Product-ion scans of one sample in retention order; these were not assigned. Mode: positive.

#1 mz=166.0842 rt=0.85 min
> 20 %: 120.0801	166.0857
5–20 %: 121.0819	149.0578
≤ 5 %: 131.0532

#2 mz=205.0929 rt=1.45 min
> 20 %: 188.0685
5–20 %: 105.0805	159.1188	186.9965	189.0727	203.0229
≤ 5 %: 146.0621	187.0974

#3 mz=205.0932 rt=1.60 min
> 20 %: 188.0717	189.0718	205.0961
5–20 %: 144.0813	146.0579	170.0587	181.0124	186.0629

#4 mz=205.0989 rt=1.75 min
> 20 %: 188.0715
5–20 %: 146.0612	159.0904	170.0584	189.0733	205.0981
≤ 5 %: 130.0655	160.9792	165.1173	176.9686

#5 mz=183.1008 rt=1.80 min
> 20 %: 159.9683	183.0992
5–20 %: 97.9708	113.9670	141.9528	165.1001	177.9802	181.0896
≤ 5 %: 142.1254

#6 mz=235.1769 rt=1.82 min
> 20 %: 235.1788
5–20 %: 86.0950	87.0954
≤ 5 %: 192.8839	216.1333

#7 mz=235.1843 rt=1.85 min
> 20 %: 235.1810
5–20 %: 86.0955	161.0667	210.9997
≤ 5 %: 87.0993	210.9463

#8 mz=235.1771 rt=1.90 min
> 20 %: 235.1808
5–20 %: 86.0932	158.1080
≤ 5 %: 201.1450

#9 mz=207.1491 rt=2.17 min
> 20 %: 165.1113	207.1510

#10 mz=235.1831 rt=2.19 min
> 20 %: 235.1803
5–20 %: 86.0957
≤ 5 %: 199.0634	217.1055	219.1395

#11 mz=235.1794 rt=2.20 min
> 20 %: 235.1807
5–20 %: 86.0951

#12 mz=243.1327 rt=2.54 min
> 20 %: 132.1037	197.1301	243.1309
5–20 %: 133.9100	185.0771	198.1255	225.1219
≤ 5 %: 141.9702

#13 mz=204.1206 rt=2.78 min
> 20 %: 158.1156
5–20 %: 143.1127	159.1181	186.1125

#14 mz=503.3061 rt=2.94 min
> 20 %: 89.0600	133.0861	177.1171	503.3010
5–20 %: 175.0952	212.9930	221.1371	235.9455	239.1480	254.1115	264.0132	274.0461	283.1814	306.8317	353.2235	415.2582	416.2581	501.2773

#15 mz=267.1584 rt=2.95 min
> 20 %: 185.0442	194.1187	194.9950	238.9844

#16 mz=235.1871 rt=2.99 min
> 20 %: 86.0969
5–20 %: 173.1089	192.8493	217.1063	223.0546

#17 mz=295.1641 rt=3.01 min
> 20 %: 295.1683
5–20 %: 139.0461	194.9922	212.9519	223.1122	227.1095	248.1493	253.9667	267.2016	279.1355	293.1365
≤ 5 %: 239.0327	243.1177

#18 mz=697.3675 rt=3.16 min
> 20 %: 697.3580
5–20 %: 389.1965	421.1380	499.1594	622.0513	695.2681
≤ 5 %: 317.0415	401.1445	405.1123	422.2548	483.7545	508.8723	511.1488	592.7509	592.8151	623.0386	694.4124

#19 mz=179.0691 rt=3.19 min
> 20 %: 147.0463	179.0726
5–20 %: 119.0486	161.0615

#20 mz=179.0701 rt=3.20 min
> 20 %: 179.0720
5–20 %: 157.9742	161.0568	176.9632

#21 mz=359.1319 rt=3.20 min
> 20 %: 359.1306
5–20 %: 299.1138	313.1202	314.1282
≤ 5 %: 117.0915	157.0815	195.0723	199.0937	199.1812	209.8295	241.1021	253.0706	271.0837	285.0620	295.1128	297.1285	349.1807	357.1451

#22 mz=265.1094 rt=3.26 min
> 20 %: 115.0734	158.9916	163.1098	163.1508	190.0717	205.0855	206.0835	217.0808	219.1010	224.0797	229.1680	249.1541
5–20 %: 162.9916	200.0172

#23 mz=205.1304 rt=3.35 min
> 20 %: 205.1317
5–20 %: 178.1158

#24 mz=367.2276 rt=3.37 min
> 20 %: 184.1706	367.2243
5–20 %: 185.1729	203.1301
≤ 5 %: 307.0369	325.0259	334.1996	351.9340

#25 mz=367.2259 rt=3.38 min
> 20 %: 184.1681	367.2238
5–20 %: 185.1727	195.0928	221.0155
≤ 5 %: 131.9800	186.1651	228.9769	245.9869	278.1319	285.1841	289.8767	292.0263	364.2366

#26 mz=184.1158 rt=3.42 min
> 20 %: 143.0854	161.0989	184.1118
5–20 %: 97.9707	113.9593	127.0937	131.9728	145.1059	156.1386	157.1416	159.9741	161.9637	162.1078	166.0956	167.1091
≤ 5 %: 136.9504

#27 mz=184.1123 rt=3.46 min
> 20 %: 144.9719	153.0158	156.1429	161.0968	163.1180	184.1130
5–20 %: 125.0730	143.0940	161.9740	162.1001	165.0993	179.1060
≤ 5 %: 127.1448

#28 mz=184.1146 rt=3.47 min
> 20 %: 156.1358	161.0971	163.1201	179.1099	184.1146
5–20 %: 131.9801	141.9705	145.1036	158.1388	161.8492

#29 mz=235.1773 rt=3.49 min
> 20 %: 86.0954	235.1797
≤ 5 %: 87.0934	190.1177	192.9400	217.1105	229.9947

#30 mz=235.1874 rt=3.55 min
> 20 %: 86.0953	155.0690	217.0950
5–20 %: 125.0336	151.1142	174.9889	218.0873	221.0284

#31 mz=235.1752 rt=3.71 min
> 20 %: 86.0964
5–20 %: 151.9229	152.1211	217.1007	217.1211

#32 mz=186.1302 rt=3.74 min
> 20 %: 163.1145	181.1268	186.1323
5–20 %: 102.9678	122.0691	127.0940	131.0872	135.0821	164.1144	182.1292
≤ 5 %: 77.0050	181.8165

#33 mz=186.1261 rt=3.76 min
> 20 %: 163.1137	181.1226
5–20 %: 107.0838	127.0990	145.1052	164.1161	183.1183

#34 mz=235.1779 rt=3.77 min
> 20 %: 86.0960	235.1805
≤ 5 %: 137.1492	181.2250	205.0864	207.1268	217.1079	232.0226	232.1328

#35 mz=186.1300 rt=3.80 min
> 20 %: 163.1142	181.1266	186.1310
5–20 %: 100.0655	103.0570	112.0761	127.0934	145.1050	162.0932	164.1182	167.0984	182.1243
≤ 5 %: 95.0192	101.0425	165.1373	181.9460

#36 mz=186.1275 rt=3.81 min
> 20 %: 163.1151	181.1234	186.1302
5–20 %: 79.0204	127.0945	161.0912	162.0992	164.1200	165.1163	183.1213
≤ 5 %: 128.0975	181.9496

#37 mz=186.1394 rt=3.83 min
> 20 %: 145.1047	163.1137	181.1331
5–20 %: 95.0155	127.0905	144.9202	164.1195	165.1155	182.0872
≤ 5 %: 159.0036

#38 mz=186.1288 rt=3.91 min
> 20 %: 163.1138	181.1268	186.1294
5–20 %: 125.1013	127.0881	127.1032	145.1019	164.1115
≤ 5 %: 77.0042	131.9688	146.1133	179.0358

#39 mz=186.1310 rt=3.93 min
> 20 %: 163.1164	181.1267	186.1313
5–20 %: 84.0431	109.0666	127.0943	163.9400	164.1186

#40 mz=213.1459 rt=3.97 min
> 20 %: 213.1457
5–20 %: 173.9321	194.0588	196.1279
≤ 5 %: 195.1000

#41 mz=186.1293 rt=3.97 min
> 20 %: 145.1015	163.1156	181.1257	186.1289
5–20 %: 100.0686	127.0910	147.0876	164.1194
≤ 5 %: 89.0387	93.0330	99.0654	128.0974	146.1039	163.1730	165.1171	176.0195	181.0043	181.9542

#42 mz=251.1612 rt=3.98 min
> 20 %: 251.1638
5–20 %: 97.0254	217.1595	233.1526

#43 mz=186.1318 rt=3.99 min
> 20 %: 127.0974	145.1043	163.1132	181.1245	186.1301
5–20 %: 77.0065	126.0909	146.1067	164.1234	182.1276
≤ 5 %: 129.0505

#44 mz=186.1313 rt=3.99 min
> 20 %: 163.1155	181.1275	186.1320
5–20 %: 83.9494	93.0361	107.0532	125.0636	127.0877	145.1061	182.1311

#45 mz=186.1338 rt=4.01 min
> 20 %: 163.1136	181.1260	186.1313
5–20 %: 89.0376	127.0901	145.1035	164.1250	177.0211
≤ 5 %: 99.0601	111.0487	115.0575	124.0872	151.1507

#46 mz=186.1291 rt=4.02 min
> 20 %: 163.1134	181.1281	186.1330
5–20 %: 102.9655	117.0000	127.0964	128.0956	145.1099	146.9532	161.9699	164.1181	183.1320
≤ 5 %: 143.9625	159.0022	182.1212

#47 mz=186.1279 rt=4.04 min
> 20 %: 163.1146	164.1156	186.1299
5–20 %: 75.0233	107.0515	143.9952	145.1061	181.1256	182.1315

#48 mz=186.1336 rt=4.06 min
> 20 %: 163.1146	181.1252	186.1319
5–20 %: 107.0537	127.0961	145.1033	164.1105	182.1292
≤ 5 %: 79.0182	93.0329	135.9500	145.9243	167.1387	168.1450	170.9679

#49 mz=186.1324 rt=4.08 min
> 20 %: 163.1143	181.1252	186.1307
5–20 %: 75.0239	79.0201	145.0997	164.1143	180.0204
≤ 5 %: 125.9577	146.1059	162.1006	162.9994	163.0839	165.0920	182.1255

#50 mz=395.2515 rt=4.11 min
> 20 %: 212.2012	395.2561
5–20 %: 213.2065
≤ 5 %: 173.1320	193.1376	196.0696	237.0150	282.0711	301.8035	337.1698	391.2629	393.0598

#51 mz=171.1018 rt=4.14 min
> 20 %: 81.0680	95.0471	99.0424	101.0225	105.0713	107.0851	111.0467	115.0382	125.0967	152.1553	153.0871

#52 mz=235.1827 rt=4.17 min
> 20 %: 235.1797
5–20 %: 86.0947
≤ 5 %: 87.1015	91.0512	161.0020	188.9700	192.0842	192.9486	211.9529

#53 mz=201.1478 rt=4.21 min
> 20 %: 201.1488
5–20 %: 149.0095

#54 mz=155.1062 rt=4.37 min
> 20 %: 109.0996	155.1039
5–20 %: 110.1236

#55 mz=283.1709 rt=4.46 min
> 20 %: 107.0465	283.1724
5–20 %: 127.1091	147.0786	163.1237	167.1034	189.1276	201.0865	216.9882	223.1326	225.1583	229.1657	281.1779
≤ 5 %: 266.1640

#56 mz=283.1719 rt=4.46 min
> 20 %: 107.0500	189.1275	283.1696
5–20 %: 153.0861	190.1333	217.0827	223.1735	225.1821	234.9661	243.2433	264.2066	265.1192	266.0707	267.1027	281.1347
≤ 5 %: 241.1486

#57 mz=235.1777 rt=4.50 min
> 20 %: 235.1758
5–20 %: 86.0945
≤ 5 %: 87.0967	167.0506	201.1526	213.9720	219.0402	233.0816

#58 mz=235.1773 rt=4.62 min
> 20 %: 235.1806
5–20 %: 86.0959
≤ 5 %: 137.0632

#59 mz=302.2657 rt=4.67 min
> 20 %: 113.0594	266.2496	267.2484	284.2610
5–20 %: 162.1272	184.1761	200.1987	207.1948	214.0434	221.1767	231.2021	235.9654	236.2354	237.2338	249.2452	264.2272	268.2559	280.0591

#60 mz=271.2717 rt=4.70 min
> 20 %: 240.2322	271.2737
5–20 %: 190.1933	254.2498	255.2525
≤ 5 %: 183.1682	212.9838	238.2072	240.1312	241.2301	249.1334

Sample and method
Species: Homo sapiens
MS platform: maXis
Preparation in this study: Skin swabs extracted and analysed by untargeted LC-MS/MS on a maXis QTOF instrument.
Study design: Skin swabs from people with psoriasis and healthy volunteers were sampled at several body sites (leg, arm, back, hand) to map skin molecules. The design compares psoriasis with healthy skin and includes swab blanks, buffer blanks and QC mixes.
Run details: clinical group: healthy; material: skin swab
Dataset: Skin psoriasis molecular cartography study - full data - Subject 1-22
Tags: Skin, Psoriasis
